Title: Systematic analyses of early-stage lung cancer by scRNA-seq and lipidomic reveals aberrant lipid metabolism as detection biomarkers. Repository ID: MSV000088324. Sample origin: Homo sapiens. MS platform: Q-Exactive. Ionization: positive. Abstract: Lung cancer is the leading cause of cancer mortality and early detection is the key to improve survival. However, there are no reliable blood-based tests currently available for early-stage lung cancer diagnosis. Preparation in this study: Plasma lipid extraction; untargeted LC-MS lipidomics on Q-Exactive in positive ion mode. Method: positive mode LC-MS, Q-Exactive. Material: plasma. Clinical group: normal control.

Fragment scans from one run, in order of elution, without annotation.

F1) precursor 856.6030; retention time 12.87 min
60.082 0.028
71.074 0.020
86.097 0.224
87.100 0.013
91.055 0.011
91.932 0.020
95.086 0.011
125.000 0.102
146.982 0.066
184.074 1.000
185.078 0.062
311.296 0.043
673.518 0.025
797.509 0.023
798.604 0.012

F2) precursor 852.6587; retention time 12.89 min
60.082 0.033
86.097 0.177
91.928 0.016
98.985 0.011
104.108 0.019
125.000 0.089
146.982 0.029
184.074 1.000
185.078 0.035
783.570 0.016
784.574 0.015
794.608 0.137
795.612 0.051

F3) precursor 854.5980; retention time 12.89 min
60.082 0.035
71.074 0.014
86.097 0.185
104.108 0.016
125.000 0.102
184.074 1.000
185.077 0.041
854.606 0.103

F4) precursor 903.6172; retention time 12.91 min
71.074 0.014
86.097 0.168
91.931 0.084
104.108 0.044
125.000 0.107
184.074 1.000
185.077 0.039
843.714 0.015
885.604 0.111
886.603 0.047
903.609 0.033

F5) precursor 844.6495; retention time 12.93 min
60.082 0.029
86.097 0.168
91.934 0.012
104.108 0.014
125.000 0.086
184.074 1.000
185.078 0.033
786.603 0.130
787.607 0.043

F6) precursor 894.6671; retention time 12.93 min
71.074 0.016
86.097 0.161
104.108 0.017
125.000 0.111
184.074 1.000
185.077 0.043
836.618 0.135
837.619 0.053

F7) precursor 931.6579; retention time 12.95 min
86.097 0.191
98.985 0.012
104.108 0.012
125.000 0.101
184.074 1.000
185.077 0.035
913.635 0.010

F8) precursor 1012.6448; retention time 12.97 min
71.086 0.038
81.071 0.029
83.050 0.020
83.086 0.023
85.102 0.030
91.930 0.027
95.086 0.034
181.027 0.179
184.074 0.076
341.306 1.000
342.308 0.125
369.184 0.295
431.481 0.022
655.314 0.071
802.935 0.020
919.207 0.022
977.601 0.201
978.597 0.102

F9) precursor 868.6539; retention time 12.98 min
71.074 0.011
86.097 0.163
104.108 0.012
125.000 0.075
184.074 1.000
185.078 0.027
810.603 0.173
811.606 0.053

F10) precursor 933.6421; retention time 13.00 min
86.097 0.172
89.982 0.011
98.985 0.016
104.108 0.013
125.000 0.114
184.074 1.000
185.078 0.047
288.728 0.013
371.269 0.013
408.098 0.014
561.473 0.012
579.764 0.012
779.430 0.012
889.240 0.016
909.575 0.014
933.634 0.062

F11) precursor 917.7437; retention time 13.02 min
86.097 0.146
91.933 0.029
104.108 0.026
125.000 0.091
184.074 1.000
185.078 0.031
786.602 0.140
787.607 0.070

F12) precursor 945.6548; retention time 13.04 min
71.074 0.014
86.097 0.193
88.113 0.028
125.000 0.120
146.982 0.013
184.074 1.000
185.077 0.040
809.583 0.012
945.662 0.056

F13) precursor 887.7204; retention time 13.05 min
86.097 0.161
91.928 0.027
91.935 0.013
104.108 0.015
125.000 0.090
184.074 1.000
185.077 0.037
786.600 0.139
787.602 0.043

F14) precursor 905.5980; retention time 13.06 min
86.097 0.221
91.931 0.018
104.108 0.045
125.000 0.131
140.910 0.011
146.982 0.013
184.074 1.000
185.077 0.087
290.889 0.011
365.359 0.012
787.598 0.024
788.606 0.015
789.400 0.013
863.444 0.012
886.597 0.039
887.602 0.138
888.602 0.016
905.607 0.015

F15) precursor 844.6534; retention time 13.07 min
60.082 0.030
86.097 0.168
104.108 0.014
125.000 0.086
184.074 1.000
185.078 0.029
786.602 0.165
787.606 0.059

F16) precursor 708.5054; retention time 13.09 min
57.071 0.149
86.097 0.034
91.931 0.216
184.074 0.144
327.078 0.376
383.142 0.604
384.143 0.052
439.204 0.562
440.207 0.137
495.267 1.000
496.273 0.285
551.329 0.468
552.332 0.143
607.391 0.296
608.393 0.123
663.456 0.892
664.463 0.246
708.511 0.187

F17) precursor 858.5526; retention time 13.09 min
60.082 0.035
71.074 0.012
86.097 0.204
125.000 0.116
146.982 0.042
184.074 1.000
185.077 0.048
675.536 0.018
858.564 0.099

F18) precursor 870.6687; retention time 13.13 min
71.074 0.014
86.097 0.167
91.931 0.011
104.108 0.014
125.000 0.085
184.074 1.000
185.078 0.055
811.605 0.023
812.617 0.148
813.621 0.063

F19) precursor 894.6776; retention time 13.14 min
86.097 0.174
104.108 0.015
125.000 0.088
184.074 1.000
185.078 0.035
836.617 0.140
837.625 0.067

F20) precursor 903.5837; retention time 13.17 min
81.071 0.018
86.097 0.268
87.101 0.014
91.934 0.048
104.108 0.015
125.000 0.104
146.982 0.167
184.074 1.000
185.078 0.017
652.536 0.040
682.609 0.016
683.609 0.017
786.599 0.074
787.610 0.032
834.598 0.110
835.603 0.101
846.628 0.034
885.599 0.060

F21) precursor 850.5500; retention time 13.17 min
60.082 0.040
71.074 0.034
86.097 0.443
91.930 0.069
104.108 0.029
125.000 0.122
139.016 0.027
146.982 0.229
162.956 0.027
184.074 1.000
185.077 0.069
186.059 0.044
186.078 0.029
198.090 0.122
599.500 0.033
782.568 0.219
783.561 0.027
791.497 0.033

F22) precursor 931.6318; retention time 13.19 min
86.097 0.247
91.930 0.062
104.108 0.037
125.000 0.127
184.074 1.000
185.077 0.039
813.621 0.014
873.658 0.014
913.635 0.082
914.631 0.017
931.636 0.043

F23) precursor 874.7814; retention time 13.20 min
81.071 0.027
86.097 0.202
87.100 0.029
91.934 0.028
95.086 0.027
104.108 0.012
125.000 0.095
146.982 0.028
184.074 1.000
185.077 0.146
186.079 0.074
575.503 0.024
577.521 0.014
601.516 0.030
786.593 0.028
787.603 0.023
815.625 0.046

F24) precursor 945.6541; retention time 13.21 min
71.074 0.017
86.097 0.202
91.931 0.026
98.985 0.015
104.108 0.013
125.000 0.127
146.982 0.038
184.074 1.000
185.078 0.037
808.585 0.025
809.592 0.033
813.618 0.012
945.662 0.065

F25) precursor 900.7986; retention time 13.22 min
81.071 0.015
86.097 0.267
91.932 0.017
104.107 0.016
125.000 0.101
146.982 0.096
184.074 1.000
185.078 0.043
449.821 0.014
649.512 0.047
682.611 0.066
773.511 0.014
786.603 0.018
812.609 0.025
813.610 0.016
832.578 0.070
833.582 0.049
842.562 0.017

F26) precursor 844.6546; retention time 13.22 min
60.082 0.023
86.097 0.131
91.930 0.010
104.108 0.015
125.000 0.073
184.074 1.000
185.077 0.033
786.603 0.146
787.607 0.051

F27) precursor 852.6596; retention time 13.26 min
60.082 0.029
71.074 0.019
86.097 0.185
91.929 0.018
98.985 0.012
104.108 0.013
125.000 0.090
146.982 0.031
184.074 1.000
185.077 0.034
794.609 0.115
795.609 0.028

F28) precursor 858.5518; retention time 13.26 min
60.082 0.037
71.074 0.019
86.097 0.224
95.086 0.014
104.107 0.015
125.000 0.092
146.982 0.083
184.074 1.000
185.077 0.034
675.537 0.026
799.518 0.025
800.627 0.038

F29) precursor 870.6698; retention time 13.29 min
86.097 0.138
104.108 0.010
125.000 0.075
184.074 1.000
185.078 0.036
812.618 0.161
813.622 0.059

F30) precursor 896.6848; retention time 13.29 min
71.074 0.019
86.097 0.177
104.108 0.018
125.000 0.086
184.074 1.000
185.078 0.043
837.616 0.016
838.633 0.148
839.638 0.057

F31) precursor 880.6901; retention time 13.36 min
71.074 0.014
86.097 0.172
104.108 0.022
125.000 0.091
184.074 1.000
185.077 0.042
822.639 0.103
823.643 0.046

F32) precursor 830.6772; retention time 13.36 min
59.061 0.013
60.082 0.031
71.074 0.012
86.097 0.168
87.100 0.012
91.929 0.011
104.108 0.014
125.000 0.096
146.982 0.011
184.074 1.000
185.077 0.050
771.617 0.015
772.622 0.110
773.628 0.045

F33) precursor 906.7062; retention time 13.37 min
71.074 0.016
86.097 0.176
88.113 0.029
91.932 0.022
104.107 0.019
125.000 0.092
184.074 1.000
185.078 0.032
848.655 0.143
849.657 0.048
889.552 0.029

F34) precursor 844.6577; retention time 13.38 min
59.061 0.012
60.082 0.027
71.074 0.011
86.097 0.154
104.108 0.011
125.000 0.085
146.982 0.016
184.074 1.000
185.078 0.028
786.604 0.146
787.607 0.051

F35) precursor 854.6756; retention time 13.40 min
60.082 0.033
71.074 0.011
86.097 0.178
91.930 0.011
104.108 0.019
125.000 0.093
184.074 1.000
185.078 0.035
796.623 0.130
797.628 0.049

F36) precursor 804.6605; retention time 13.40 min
60.082 0.024
86.097 0.141
104.108 0.015
125.000 0.069
146.982 0.010
184.074 1.000
185.078 0.040
349.237 0.012
746.609 0.133
747.612 0.038

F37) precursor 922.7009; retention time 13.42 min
71.074 0.011
86.097 0.170
91.931 0.016
98.985 0.011
104.107 0.013
125.000 0.089
184.074 1.000
185.077 0.038
864.650 0.174
865.654 0.074

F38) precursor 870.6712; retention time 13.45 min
71.074 0.013
86.097 0.164
91.933 0.011
95.086 0.010
104.108 0.013
125.000 0.083
146.982 0.019
184.074 1.000
185.077 0.052
811.597 0.011
812.617 0.105
813.623 0.038

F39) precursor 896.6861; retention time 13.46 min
71.074 0.015
86.097 0.173
91.930 0.016
98.985 0.010
104.108 0.015
125.000 0.085
146.982 0.014
184.074 1.000
185.078 0.040
838.634 0.153
839.638 0.056

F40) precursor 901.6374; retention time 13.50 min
71.074 0.013
81.071 0.013
86.097 0.368
91.930 0.066
95.086 0.015
125.000 0.106
146.982 0.186
184.074 1.000
185.078 0.074
186.078 0.014
650.587 0.353
651.588 0.094
774.583 0.080
775.574 0.019
833.653 0.457
834.655 0.168
842.659 0.017
901.626 0.025

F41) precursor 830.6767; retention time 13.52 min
59.061 0.013
60.082 0.038
71.074 0.011
86.097 0.154
91.930 0.017
104.108 0.015
125.000 0.089
184.074 1.000
185.078 0.041
198.090 0.011
772.622 0.121
773.623 0.044

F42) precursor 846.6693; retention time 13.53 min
60.082 0.028
86.097 0.141
104.108 0.012
125.000 0.073
184.074 1.000
185.078 0.030
788.618 0.125
789.621 0.040

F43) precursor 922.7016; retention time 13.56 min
71.074 0.015
86.097 0.175
104.108 0.014
125.000 0.111
184.074 1.000
185.078 0.030
864.651 0.184
865.654 0.068

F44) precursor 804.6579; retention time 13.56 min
59.061 0.027
60.082 0.033
86.097 0.172
91.931 0.026
104.108 0.015
125.000 0.083
146.982 0.019
184.074 1.000
185.077 0.040
198.090 0.029
746.608 0.145
747.610 0.035
804.650 0.030

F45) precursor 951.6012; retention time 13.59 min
86.097 0.178
91.928 0.018
91.934 0.022
98.985 0.012
104.107 0.012
125.000 0.109
184.074 1.000
185.078 0.057
951.607 0.042

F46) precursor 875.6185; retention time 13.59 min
71.074 0.015
86.097 0.218
87.100 0.020
104.108 0.024
125.000 0.104
146.982 0.047
184.074 1.000
185.078 0.115
186.079 0.046
624.570 0.075
625.571 0.020
748.569 0.019
788.615 0.016
807.639 0.084
808.646 0.024
816.641 0.072
817.649 0.025

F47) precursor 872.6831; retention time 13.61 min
86.097 0.144
104.108 0.011
125.000 0.082
184.074 1.000
185.077 0.040
814.634 0.151
815.637 0.047

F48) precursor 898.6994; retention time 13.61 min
71.074 0.012
86.097 0.155
91.931 0.010
104.108 0.014
125.000 0.085
184.074 1.000
185.078 0.031
840.649 0.159
841.652 0.061

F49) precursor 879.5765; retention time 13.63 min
67.055 0.017
71.074 0.018
71.086 0.021
81.071 0.019
86.097 0.320
88.113 0.021
91.928 0.036
91.934 0.041
125.000 0.076
146.982 0.260
184.074 1.000
606.550 0.021
627.533 0.051
628.538 0.025
810.596 0.157
811.604 0.208
812.599 0.028
822.629 0.066

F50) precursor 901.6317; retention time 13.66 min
71.074 0.028
83.086 0.013
86.097 0.287
87.100 0.029
91.928 0.012
91.934 0.026
125.000 0.100
146.982 0.092
184.074 1.000
185.078 0.132
186.079 0.048
650.586 0.145
651.590 0.069
774.576 0.053
833.652 0.222
834.655 0.094
842.656 0.093
843.656 0.038

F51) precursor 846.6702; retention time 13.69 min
59.061 0.015
60.082 0.029
71.074 0.010
86.097 0.159
104.108 0.013
125.000 0.080
184.074 1.000
185.078 0.041
787.599 0.013
788.618 0.127
789.622 0.046

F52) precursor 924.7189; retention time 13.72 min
67.055 0.011
83.086 0.011
86.097 0.186
102.129 0.011
104.107 0.014
125.001 0.098
146.982 0.037
184.074 1.000
185.077 0.054
865.656 0.025
866.512 0.012
866.664 0.189
867.672 0.078

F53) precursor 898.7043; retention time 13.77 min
81.071 0.012
86.097 0.175
91.929 0.020
104.108 0.013
125.000 0.087
146.982 0.015
184.074 1.000
185.078 0.031
840.650 0.162
841.653 0.061

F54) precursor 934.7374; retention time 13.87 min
71.074 0.017
86.097 0.194
91.928 0.011
91.934 0.018
98.985 0.011
104.107 0.025
125.000 0.116
184.074 1.000
185.077 0.032
876.685 0.139
877.688 0.057
916.629 0.015
917.586 0.059

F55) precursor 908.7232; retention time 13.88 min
71.074 0.012
86.097 0.177
104.108 0.021
125.000 0.089
184.074 1.000
185.078 0.034
850.671 0.166
851.673 0.075

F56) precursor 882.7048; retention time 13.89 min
86.097 0.156
91.932 0.020
104.108 0.018
125.000 0.086
184.074 1.000
185.077 0.027
824.656 0.125
825.662 0.045

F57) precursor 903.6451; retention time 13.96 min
71.074 0.046
86.097 0.408
87.100 0.025
91.928 0.021
104.108 0.026
125.000 0.104
146.982 0.210
184.074 1.000
185.078 0.124
186.078 0.042
652.602 0.474
653.606 0.168
776.595 0.142
777.598 0.037
835.669 0.624
836.672 0.225
844.672 0.050
845.679 0.020

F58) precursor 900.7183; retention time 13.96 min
71.074 0.015
86.097 0.179
104.108 0.014
125.000 0.096
146.982 0.014
184.074 1.000
185.077 0.039
842.666 0.123
843.668 0.057

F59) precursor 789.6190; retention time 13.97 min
60.082 0.041
71.074 0.012
86.097 0.189
87.101 0.028
104.108 0.014
125.000 0.113
184.074 1.000
185.078 0.142
186.078 0.027

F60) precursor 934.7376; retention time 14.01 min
71.074 0.014
86.097 0.188
98.985 0.013
104.108 0.027
125.000 0.105
184.074 1.000
185.077 0.024
876.686 0.160
877.691 0.075
917.588 0.047

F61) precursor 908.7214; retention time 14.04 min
71.074 0.012
86.097 0.179
104.107 0.018
125.000 0.101
184.074 1.000
185.077 0.030
850.670 0.179
851.675 0.062

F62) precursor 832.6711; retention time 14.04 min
59.061 0.022
60.081 0.031
71.074 0.017
86.097 0.198
91.927 0.011
91.934 0.026
104.107 0.025
125.000 0.095
146.982 0.053
184.074 1.000
185.077 0.056
650.585 0.046
774.643 0.078
775.643 0.024
832.667 0.308

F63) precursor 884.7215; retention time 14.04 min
86.097 0.165
88.113 0.011
91.933 0.029
104.107 0.019
125.000 0.095
184.074 1.000
185.078 0.057
826.673 0.137
827.675 0.043

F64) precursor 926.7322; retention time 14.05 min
67.055 0.012
81.071 0.032
86.097 0.185
88.113 0.010
91.055 0.011
91.928 0.013
91.934 0.014
95.086 0.030
125.000 0.090
184.074 1.000
185.077 0.053
867.666 0.030
868.678 0.206
869.685 0.069

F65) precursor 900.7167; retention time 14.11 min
71.074 0.015
86.097 0.185
91.929 0.014
104.108 0.013
125.000 0.092
146.982 0.012
184.074 1.000
185.078 0.032
842.665 0.163
843.670 0.073

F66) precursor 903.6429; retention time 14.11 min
71.074 0.032
86.097 0.302
87.101 0.016
88.113 0.016
91.931 0.019
104.108 0.017
125.000 0.132
146.982 0.107
184.074 1.000
185.078 0.079
186.078 0.018
652.602 0.291
653.605 0.098
776.593 0.079
777.594 0.021
835.669 0.371
836.671 0.122
844.670 0.029

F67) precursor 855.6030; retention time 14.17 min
60.082 0.041
69.071 0.015
81.071 0.039
86.097 0.172
91.929 0.038
95.086 0.043
125.000 0.095
159.117 0.035
184.074 1.000
185.077 0.106
186.079 0.025
277.217 0.015
363.253 0.020
367.337 0.044
368.342 0.025
385.347 0.031
405.310 0.024
819.541 0.031

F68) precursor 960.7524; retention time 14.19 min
86.097 0.207
125.000 0.104
146.983 0.032
184.074 1.000
185.077 0.038
652.596 0.033
835.663 0.039
902.701 0.200
903.706 0.121

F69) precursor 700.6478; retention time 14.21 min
59.061 0.271
60.045 0.952
67.055 0.307
69.071 0.219
81.071 0.400
83.086 0.234
88.113 0.126
91.934 0.201
95.086 0.469
97.102 0.133
109.101 0.129
264.269 0.570
282.280 1.000
300.290 0.222
664.625 0.254
682.636 0.995
683.635 0.340
700.642 0.519

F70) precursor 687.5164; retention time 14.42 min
59.061 0.023
68.949 0.012
73.048 0.022
88.113 0.011
90.977 0.202
91.058 0.036
91.928 0.011
91.934 0.013
432.089 0.011
555.619 0.013
619.529 1.000
619.602 0.016
620.532 0.339

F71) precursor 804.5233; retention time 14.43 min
60.082 0.042
81.071 0.024
86.097 0.196
87.100 0.038
95.086 0.023
104.108 0.020
109.102 0.016
125.000 0.122
133.102 0.018
159.117 0.021
184.074 1.000
185.078 0.219
186.078 0.092
277.217 0.017
367.181 0.030
367.337 0.042
385.348 0.064
403.314 0.026

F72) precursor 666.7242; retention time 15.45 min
57.071 0.015
58.066 0.242
59.061 0.040
69.071 0.010
71.086 0.026
91.930 0.028
102.128 0.011
132.139 0.012
296.332 0.150
297.337 0.013
352.395 0.147
353.398 0.024
590.659 0.075
591.664 0.013
608.672 1.000
608.750 0.015
609.675 0.308
